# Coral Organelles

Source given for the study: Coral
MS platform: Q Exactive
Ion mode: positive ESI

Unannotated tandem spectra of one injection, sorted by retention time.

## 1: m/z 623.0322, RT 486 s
S (above 40% of base peak): 540.006 623.032 | M (10-40%): 331.954 393.969 413.974 415.972 455.988 475.992 477.986 558.016

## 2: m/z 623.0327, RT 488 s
S (above 40% of base peak): 477.988 540.004 623.032 | M (10-40%): 393.969 413.974 415.970 455.985 475.994 541.003 558.014

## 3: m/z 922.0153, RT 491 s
S (above 40% of base peak): 922.011 | M (10-40%): 284.815 | W (below 10%): 228.106 277.182 297.108 313.045 367.150 428.749 448.299 790.023

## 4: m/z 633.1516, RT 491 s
S (above 40% of base peak): 633.144 | M (10-40%): 361.021 | W (below 10%): 241.088 285.005 287.007 300.060 355.082 356.071 358.060 362.006

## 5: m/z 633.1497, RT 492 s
S (above 40% of base peak): 633.151 | M (10-40%): 285.011 355.070 357.070 | W (below 10%): 225.045 287.008 299.059 300.060 301.055 359.028

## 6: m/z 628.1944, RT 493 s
S (above 40% of base peak): 223.063 225.044 285.011 299.061 355.069 | M (10-40%): 167.057 224.067 300.061 356.074 359.027

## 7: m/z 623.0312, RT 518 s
S (above 40% of base peak): 540.006 623.033 | M (10-40%): 331.953 393.968 413.976 415.972 455.987 475.994 477.989 558.016

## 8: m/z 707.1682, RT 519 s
S (above 40% of base peak): 707.169 | W (below 10%): 223.062 225.039 299.064 300.066 355.071 356.061 357.064 359.028 432.086

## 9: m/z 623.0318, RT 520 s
S (above 40% of base peak): 477.991 540.008 623.035 | M (10-40%): 331.955 393.973 413.977 415.976 455.989 475.997 558.018

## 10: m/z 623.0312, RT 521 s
S (above 40% of base peak): 477.988 540.006 623.032 | M (10-40%): 331.952 393.970 413.975 415.971 455.985 475.994 558.019

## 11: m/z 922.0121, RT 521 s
S (above 40% of base peak): 922.011 | M (10-40%): 284.809 | W (below 10%): 159.044 244.135 301.080 321.151 525.062 529.891 619.295

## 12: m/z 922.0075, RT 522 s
S (above 40% of base peak): 922.011 | W (below 10%): 107.966 154.094 190.910 415.178 429.959 471.254 494.771 546.638 677.986

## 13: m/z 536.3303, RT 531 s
S (above 40% of base peak): 253.042 309.104 365.166 | M (10-40%): 254.044 310.107 366.168 | W (below 10%): 147.117 282.277 421.228 499.273

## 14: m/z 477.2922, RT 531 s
S (above 40% of base peak): 253.042 | M (10-40%): 254.046 309.106 365.168 | W (below 10%): 147.117 310.108 366.168

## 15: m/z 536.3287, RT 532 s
S (above 40% of base peak): 253.041 309.104 365.166 | M (10-40%): 282.278 310.108 366.171 | W (below 10%): 254.046 327.115 421.232 499.266

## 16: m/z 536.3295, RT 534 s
S (above 40% of base peak): 253.040 282.279 309.103 365.166 | M (10-40%): 147.118 254.050 283.279 299.305 366.170 421.227

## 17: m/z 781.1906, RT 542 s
S (above 40% of base peak): 781.193 | M (10-40%): 301.063 355.071 356.073 357.070 359.027 | W (below 10%): 223.064 285.007 299.066 300.061

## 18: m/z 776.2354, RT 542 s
S (above 40% of base peak): 223.060 299.061 355.069 356.070 359.028 371.103 | M (10-40%): 167.056 224.068 281.050 285.008

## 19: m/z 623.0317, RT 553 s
S (above 40% of base peak): 540.007 623.033 | M (10-40%): 331.952 393.969 413.976 415.970 455.986 475.992 477.988 558.016

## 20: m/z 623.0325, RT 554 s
S (above 40% of base peak): 540.006 623.032 | M (10-40%): 331.953 393.967 413.977 455.986 475.994 477.990 541.010 558.014

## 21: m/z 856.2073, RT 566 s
S (above 40% of base peak): 856.215 | M (10-40%): 190.909 224.062 286.002 299.062 301.065 355.065 357.070 359.029 361.006

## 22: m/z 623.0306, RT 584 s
S (above 40% of base peak): 477.988 540.005 623.030 | M (10-40%): 331.948 393.971 413.977 415.972 455.989 475.992 558.014

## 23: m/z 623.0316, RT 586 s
S (above 40% of base peak): 540.004 623.031 | M (10-40%): 289.945 393.968 413.975 415.968 455.987 475.989 477.986 558.016

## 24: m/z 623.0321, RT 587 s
S (above 40% of base peak): 477.993 540.007 623.033 | M (10-40%): 351.958 393.970 413.976 455.983 475.990 541.006 558.015

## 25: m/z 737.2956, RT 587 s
S (above 40% of base peak): 569.381 | M (10-40%): 345.129 457.247 570.386 571.392 | W (below 10%): 112.122 137.057 162.049 244.829 458.254

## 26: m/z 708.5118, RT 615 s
S (above 40% of base peak): 495.264 551.326 607.390 | M (10-40%): 439.200 496.259 552.326 608.395 663.452 664.454 | W (below 10%): 609.402

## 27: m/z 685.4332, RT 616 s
S (above 40% of base peak): 685.432 | W (below 10%): 496.269

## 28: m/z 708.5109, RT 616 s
S (above 40% of base peak): 495.263 551.325 607.387 | M (10-40%): 439.200 496.265 552.329 608.391 663.449 664.454 | W (below 10%): 609.397

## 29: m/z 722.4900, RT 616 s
S (above 40% of base peak): 685.435 | M (10-40%): 495.260 551.294 551.331 552.334 607.391 | W (below 10%): 439.194 496.272 663.454 686.446

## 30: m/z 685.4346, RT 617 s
S (above 40% of base peak): 685.434 | W (below 10%): 441.214

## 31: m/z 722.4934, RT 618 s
S (above 40% of base peak): 685.434 | M (10-40%): 439.203 495.268 496.272 551.329 607.401 | W (below 10%): 440.214 552.333 608.400 686.444

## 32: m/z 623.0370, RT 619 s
S (above 40% of base peak): 477.987 540.002 623.031 | M (10-40%): 332.958 351.956 393.972 455.981 475.988 540.998 558.012

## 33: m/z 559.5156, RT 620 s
S (above 40% of base peak): 559.513 | W (below 10%): 137.095 175.036 209.117 237.011 238.113 246.885 323.156 471.697 499.338

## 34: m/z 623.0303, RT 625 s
S (above 40% of base peak): 393.971 475.991 540.004 623.030 | M (10-40%): 351.966 413.975 455.984 477.975 541.000 558.024

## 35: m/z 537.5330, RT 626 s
S (above 40% of base peak): 282.277 | M (10-40%): 281.294 283.282 299.303

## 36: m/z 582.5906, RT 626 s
S (above 40% of base peak): 282.277 | M (10-40%): 281.294 283.280 299.303 | W (below 10%): 300.306 537.527

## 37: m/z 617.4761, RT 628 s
S (above 40% of base peak): 559.518 560.517 | W (below 10%): 123.115 228.927 301.212 456.021 559.251 559.370 560.436 615.564

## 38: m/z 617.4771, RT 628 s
S (above 40% of base peak): 559.525 | M (10-40%): 560.477 560.523 561.533 | W (below 10%): 218.939 233.035 283.106 539.999 560.430 615.603

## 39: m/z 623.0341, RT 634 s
S (above 40% of base peak): 539.999 558.018 623.031 | M (10-40%): 393.971 413.961 415.978 457.981 475.984 477.984 560.022

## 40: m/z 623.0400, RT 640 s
S (above 40% of base peak): 540.004 558.014 623.039 | M (10-40%): 125.992 204.971 226.951 289.943 351.965 475.999 477.989

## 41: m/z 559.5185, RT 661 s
S (above 40% of base peak): 559.516 | W (below 10%): 176.063 178.905 184.981 195.104 208.008 226.951 249.085 288.038 557.482

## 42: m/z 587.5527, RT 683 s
S (above 40% of base peak): 587.553 | M (10-40%): 315.183 | W (below 10%): 119.012 151.983 176.048 231.065 315.027 361.128 365.064 519.275

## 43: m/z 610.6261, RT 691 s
S (above 40% of base peak): 282.279 310.308 | M (10-40%): 281.296 283.280 299.304 309.325 311.313 327.338 328.341 565.566

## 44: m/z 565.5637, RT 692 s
S (above 40% of base peak): 282.278 310.308 | M (10-40%): 226.957 281.295 283.284 299.302 309.325 311.316 327.338 | W (below 10%): 328.340

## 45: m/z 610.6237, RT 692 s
S (above 40% of base peak): 282.276 299.304 310.312 327.334 | M (10-40%): 281.304 283.279 299.272 309.311 311.310 566.562

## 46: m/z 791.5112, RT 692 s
S (above 40% of base peak): 587.550 | M (10-40%): 158.966 226.946 588.551 | W (below 10%): 175.034 187.038 243.947 423.129 513.310 589.553

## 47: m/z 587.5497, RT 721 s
S (above 40% of base peak): 587.548 | W (below 10%): 125.098 162.020 175.021 195.059 253.138 270.057 279.898 315.192 341.187

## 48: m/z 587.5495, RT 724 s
S (above 40% of base peak): 587.548 | M (10-40%): 216.924 281.902 284.812 337.970 | W (below 10%): 103.021 170.032 184.979 249.050 585.530

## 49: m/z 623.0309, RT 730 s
S (above 40% of base peak): 540.003 623.034 | M (10-40%): 393.971 413.971 415.965 455.984 475.980 477.978 541.006 558.016

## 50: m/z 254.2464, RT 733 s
S (above 40% of base peak): 212.238 | M (10-40%): 128.141 213.239 254.243 | W (below 10%): 123.110 140.144 150.073 154.153 184.880 251.137

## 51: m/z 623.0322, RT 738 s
S (above 40% of base peak): 477.984 540.005 623.031 | M (10-40%): 331.955 393.970 413.974 415.972 455.983 475.990 558.014

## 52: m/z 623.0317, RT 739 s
S (above 40% of base peak): 540.005 623.030 | M (10-40%): 331.951 393.970 413.973 415.969 455.985 475.992 477.988 558.016

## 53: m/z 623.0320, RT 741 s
S (above 40% of base peak): 477.988 540.003 623.030 | M (10-40%): 289.941 393.967 413.974 415.973 455.983 475.988 558.013

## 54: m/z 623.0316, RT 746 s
S (above 40% of base peak): 540.005 623.033 | M (10-40%): 393.970 413.977 415.970 455.987 475.991 477.987 541.008 558.015

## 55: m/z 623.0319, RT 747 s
S (above 40% of base peak): 540.004 623.032 | M (10-40%): 393.970 413.977 415.973 455.987 475.994 477.990 541.008 558.018

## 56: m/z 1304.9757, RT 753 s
S (above 40% of base peak): 701.962 | M (10-40%): 702.963 703.961 1304.981 | W (below 10%): 622.026 683.954 685.936 711.951 724.975

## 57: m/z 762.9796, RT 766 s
S (above 40% of base peak): 602.022 677.961 695.976 721.958 | M (10-40%): 540.004 582.021 629.933 678.966 722.960 739.970

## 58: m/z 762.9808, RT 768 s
S (above 40% of base peak): 602.027 677.962 695.979 721.957 739.963 | M (10-40%): 519.994 539.995 598.015 622.044 696.973

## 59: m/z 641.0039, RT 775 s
S (above 40% of base peak): 602.029 | M (10-40%): 190.967 266.900 452.751 518.009 540.004 582.024 622.040 | W (below 10%): 309.932 540.704

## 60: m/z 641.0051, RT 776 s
S (above 40% of base peak): 602.019 | M (10-40%): 603.014 622.028 | W (below 10%): 174.971 324.931 405.860 513.684 539.997 597.965 602.928

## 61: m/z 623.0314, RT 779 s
S (above 40% of base peak): 540.005 623.031 | M (10-40%): 331.954 393.970 413.975 415.972 455.987 475.994 477.988 558.016

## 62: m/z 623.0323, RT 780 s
S (above 40% of base peak): 540.006 623.032 | M (10-40%): 393.969 413.977 415.972 455.987 475.992 477.988 541.009 558.016

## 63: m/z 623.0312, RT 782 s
S (above 40% of base peak): 540.006 623.031 | M (10-40%): 331.953 393.969 413.975 415.972 455.987 475.994 477.989 558.016

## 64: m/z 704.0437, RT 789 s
S (above 40% of base peak): 644.013 | M (10-40%): 602.027 645.002 | W (below 10%): 113.990 458.716 509.255 582.004 623.028 637.997 685.970

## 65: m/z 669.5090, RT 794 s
S (above 40% of base peak): 622.032 | M (10-40%): 540.004 602.026 623.031 | W (below 10%): 323.128 412.407 477.979 540.870 603.028 621.956

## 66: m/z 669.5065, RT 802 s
S (above 40% of base peak): 622.027 | M (10-40%): 540.008 602.026 623.027 | W (below 10%): 353.948 477.977 519.986 558.027 582.014 649.000

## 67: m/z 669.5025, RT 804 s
S (above 40% of base peak): 622.029 | M (10-40%): 540.003 602.027 623.027 | W (below 10%): 477.979 540.041 621.954 640.998 641.514

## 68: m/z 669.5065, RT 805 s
S (above 40% of base peak): 622.027 | M (10-40%): 602.016 623.033 | W (below 10%): 540.001 603.035 648.979

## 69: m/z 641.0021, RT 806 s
S (above 40% of base peak): 602.027 | M (10-40%): 540.009 582.009 603.020 | W (below 10%): 393.982 446.722 500.182 622.036

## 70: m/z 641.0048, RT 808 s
S (above 40% of base peak): 602.022 | M (10-40%): 517.982 582.018 603.024 641.002 | W (below 10%): 126.003 262.041 393.958 538.001 622.023

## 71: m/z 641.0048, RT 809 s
S (above 40% of base peak): 602.023 603.018 | M (10-40%): 562.016 582.029 | W (below 10%): 373.877 429.783 540.009 601.916 622.025 637.967

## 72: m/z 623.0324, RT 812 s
S (above 40% of base peak): 477.988 540.005 623.029 | M (10-40%): 393.968 413.975 415.971 455.986 475.993 541.010 558.015

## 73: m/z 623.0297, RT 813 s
S (above 40% of base peak): 540.002 623.029 | M (10-40%): 331.952 393.967 413.973 415.969 455.984 475.990 477.985 558.014

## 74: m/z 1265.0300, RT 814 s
S (above 40% of base peak): 644.013 | M (10-40%): 622.018 644.984 645.024 | W (below 10%): 217.075 583.755 643.893 812.242 828.765 858.271

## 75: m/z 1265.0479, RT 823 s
S (above 40% of base peak): 644.021 | M (10-40%): 644.975 645.026 | W (below 10%): 320.858 607.434 622.023 643.875 663.701 924.686 1233.358

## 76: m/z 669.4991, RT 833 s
S (above 40% of base peak): 622.032 | M (10-40%): 540.008 602.022 623.027 | W (below 10%): 394.954 477.995 539.954 581.987 624.029 659.963

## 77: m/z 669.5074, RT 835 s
S (above 40% of base peak): 622.034 | M (10-40%): 540.013 602.031 623.028 | W (below 10%): 290.006 532.873 601.960 603.014 622.970 640.971

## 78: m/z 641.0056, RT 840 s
S (above 40% of base peak): 602.017 | M (10-40%): 603.038 | W (below 10%): 228.980 373.985 376.964 413.943 489.980 540.007 582.011 601.932

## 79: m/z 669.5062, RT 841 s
S (above 40% of base peak): 622.025 | M (10-40%): 540.003 582.020 602.022 623.028 | W (below 10%): 310.989 412.955 415.970 500.003 562.016

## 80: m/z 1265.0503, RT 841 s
S (above 40% of base peak): 644.009 | M (10-40%): 622.015 645.013 | W (below 10%): 132.986 808.705 1078.102
